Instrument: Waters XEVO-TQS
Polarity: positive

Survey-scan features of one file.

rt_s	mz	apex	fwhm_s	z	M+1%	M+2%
116	569.939	1.2e7	22	-	-	-
117	144.683	1.2e7	15	-	-	-
119	570.707	1.6e7	81	-	-	-
119	326.113	1.5e7	77	-	-	-
119	415.094	1.4e7	31	-	-	-
119	536.205	1.2e7	16	-	-	-
120	371.052	1.3e7	24	-	-	-
121	240.586	1.2e7	26	-	-	-
121	611.353	1.2e7	12	-	-	-
123	542.158	1.6e7	203	-	-	-
123	611.289	1.3e7	36	-	-	-
123	402.419	1.3e7	31	-	-	-
123	415.222	1.3e7	5	-	-	-
123	831.346	1.2e7	11	-	-	-
123	401.971	1.1e7	8	-	-	-
124	542.286	1.6e7	303	-	-	-
124	570.067	1.5e7	137	-	-	-
124	326.305	1.5e7	67	-	-	-
124	611.929	1.4e7	49	-	-	-
124	609.433	1.4e7	86	-	-	-
124	570.003	1.3e7	60	-	-	-
124	305.692	1.3e7	37	-	-	-
125	393.201	1.4e7	19	-	-	-
125	326.369	1.4e7	74	-	-	-
125	402.035	1.2e7	29	-	-	-
126	535.757	1.4e7	15	-	-	-
126	686.691	1.2e7	10	-	-	-
126	687.075	1.1e7	16	-	-	-
127	686.563	1.3e7	62	-	-	-
127	145.131	1.1e7	16	-	-	-
128	349.287	1.6e7	185	-	-	-
129	570.131	1.6e7	162	-	-	-
129	611.737	1.2e7	43	-	-	-
129	488.005	1.2e7	12	-	-	-
131	362.794	1.4e7	5	-	-	-
131	393.073	1.3e7	57	-	-	-
131	686.755	1.3e7	7	-	-	-
131	326.561	1.2e7	19	-	-	-
131	686.947	1.2e7	7	-	-	-
132	268.562	1.5e7	135	-	-	-
132	402.483	1.2e7	13	-	-	-
133	460.223	1.6e7	242	-	-	-
133	388.720	1.2e7	8	-	-	-
134	761.131	1.4e7	48	-	-	-
134	415.222	1.3e7	49	-	-	-
135	570.195	1.6e7	195	-	-	-
135	402.291	1.4e7	121	-	-	-
135	414.966	1.3e7	56	-	-	-
135	760.747	1.3e7	49	-	-	-
137	611.929	1.2e7	28	-	-	-
137	414.902	1.2e7	7	-	-	-
137	370.924	1.2e7	4	-	-	-
138	536.077	1.3e7	11	-	-	-
138	611.801	1.3e7	24	-	-	-
138	348.775	1.3e7	74	-	-	-
138	611.417	1.1e7	11	-	-	-
140	834.354	1.6e7	116	-	-	-
140	834.546	1.2e7	8	-	-	-
140	834.738	1.2e7	10	-	-	-
140	535.629	1.2e7	8	-	-	-
140	834.866	1.1e7	8	-	-	-
142	326.049	1.1e7	11	-	-	-
143	371.244	1.4e7	21	-	-	-
143	460.608	1.3e7	66	-	-	-
143	268.626	1.3e7	15	-	-	-
143	393.265	1.2e7	47	-	-	-
143	370.988	1.2e7	24	-	-	-
143	569.939	1.2e7	17	-	-	-
144	349.159	1.6e7	182	-	-	-
144	392.881	1.3e7	14	-	-	-
144	371.180	1.3e7	35	-	-	-
145	388.656	1.5e7	202	-	-	-
145	415.030	1.4e7	28	-	-	-
145	414.902	1.2e7	17	-	-	-
145	325.985	1.1e7	7	-	-	-
145	181.111	1.1e7	8	-	-	-
146	761.003	1.4e7	54	-	-	-
146	686.883	1.4e7	61	-	-	-
146	686.755	1.3e7	13	-	-	-
146	326.498	1.2e7	15	-	-	-
146	761.195	1.1e7	7	-	-	-
147	362.794	1.3e7	38	-	-	-
147	542.606	1.3e7	24	-	-	-
147	831.346	1.1e7	14	-	-	-
148	370.860	1.1e7	16	-	-	-
149	834.418	1.4e7	46	-	-	-
149	415.286	1.3e7	25	-	-	-
149	144.747	1.2e7	12	-	-	-
149	371.116	1.2e7	31	-	-	-
150	760.491	1.6e7	166	-	-	-
151	611.225	1.2e7	20	-	-	-
151	611.289	1.0e7	11	-	-	-
152	415.158	1.4e7	48	-	-	-
152	834.802	1.3e7	21	-	-	-
152	145.131	1.2e7	19	-	-	-
153	760.683	1.5e7	62	-	-	-
153	415.094	1.3e7	24	-	-	-
155	686.499	1.4e7	62	-	-	-
156	487.941	1.3e7	39	-	-	-
156	393.009	1.3e7	51	-	-	-
